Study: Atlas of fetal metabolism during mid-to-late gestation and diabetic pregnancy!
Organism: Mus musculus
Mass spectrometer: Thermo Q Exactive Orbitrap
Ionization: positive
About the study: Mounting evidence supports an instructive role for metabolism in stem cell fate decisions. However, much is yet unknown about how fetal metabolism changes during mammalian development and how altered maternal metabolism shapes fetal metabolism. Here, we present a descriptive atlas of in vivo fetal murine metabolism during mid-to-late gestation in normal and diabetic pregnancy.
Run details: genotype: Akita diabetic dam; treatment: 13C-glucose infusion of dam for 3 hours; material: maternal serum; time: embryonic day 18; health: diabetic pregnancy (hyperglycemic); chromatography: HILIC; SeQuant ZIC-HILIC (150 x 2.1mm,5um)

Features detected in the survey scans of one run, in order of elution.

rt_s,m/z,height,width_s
187,192.065,2.0e5,47
187,151.061,2.0e5,40
187,168.101,1.8e5,37
187,145.097,1.2e5,73
187,282.308,9.5e4,15
187,189.123,8.7e4,56
187,575.375,5.4e4,46
187,157.097,5.2e4,63
187,241.000,3.6e4,31
187,207.123,3.6e4,123
187,111.044,3.1e4,22
190,169.060,2.2e5,47
190,134.081,1.9e5,47
190,219.018,1.4e5,44
190,150.063,9.8e4,34
190,219.133,6.7e4,50
190,192.086,6.7e4,50
190,233.157,6.3e4,40
190,221.015,4.7e4,41
190,214.047,4.2e4,28
190,236.044,3.4e4,31
190,169.122,3.3e4,92
190,178.107,3.1e4,44
193,212.103,1.1e5,31
193,150.118,6.1e4,34
193,156.088,5.0e4,25
193,283.227,4.3e4,25
193,115.075,2.5e4,45
196,150.132,9.6e4,28
196,150.161,8.9e4,47
196,188.070,8.5e4,78
196,228.062,5.6e4,28
196,245.112,4.8e4,34
196,160.075,3.7e4,28
196,101.071,3.7e4,129
196,150.120,3.4e4,19
196,102.091,2.8e4,99
199,223.107,2.4e5,38
199,228.268,4.3e4,44
199,242.099,4.1e4,38
199,227.102,3.8e4,70
199,231.083,3.6e4,29
199,151.109,3.6e4,25
199,153.058,3.0e4,22
199,198.149,2.7e4,28
202,132.102,1.9e5,50
202,212.103,8.1e4,12
202,309.144,5.5e4,38
202,415.297,4.3e4,19
202,102.055,3.8e4,51
202,113.035,3.7e4,37
202,154.044,2.4e4,38
206,256.165,9.9e4,128
206,237.123,3.6e4,35
206,137.045,3.3e4,26
206,182.081,2.2e4,35
209,217.118,3.1e5,63
209,224.091,1.7e5,47
209,248.069,1.4e5,19
209,261.028,8.3e4,32
209,257.112,8.0e4,38
209,124.039,7.6e4,45
209,276.195,6.9e4,116
209,191.102,6.6e4,38
209,156.042,6.5e4,23
209,231.043,6.0e4,19
209,150.106,5.9e4,35
209,251.077,5.2e4,22
209,150.135,5.1e4,25
209,258.144,5.0e4,79
209,268.103,4.7e4,38
209,620.314,3.6e4,19
209,177.112,3.3e4,73
209,193.133,2.9e4,67
209,161.100,2.7e4,32
212,151.086,1.4e5,23
212,226.128,4.7e4,38
212,253.263,3.7e4,38
212,293.097,3.1e4,13
212,197.068,2.8e4,16
212,234.150,2.8e4,41
212,232.117,2.6e4,26
212,189.148,2.5e4,19
212,413.336,2.4e4,16
212,88.022,2.2e4,23
212,136.075,2.2e4,13
215,139.050,1.3e5,72
215,257.980,6.8e4,26
215,174.076,6.5e4,95
215,212.174,4.7e4,35
215,192.168,3.3e4,16
215,340.102,2.4e4,16
215,141.113,2.3e4,13
215,205.118,2.3e4,26
215,212.138,1.8e4,26
218,173.092,3.3e5,48
218,258.108,1.7e5,38
218,170.081,6.6e4,116
218,212.015,5.8e4,73
218,213.052,5.5e4,39
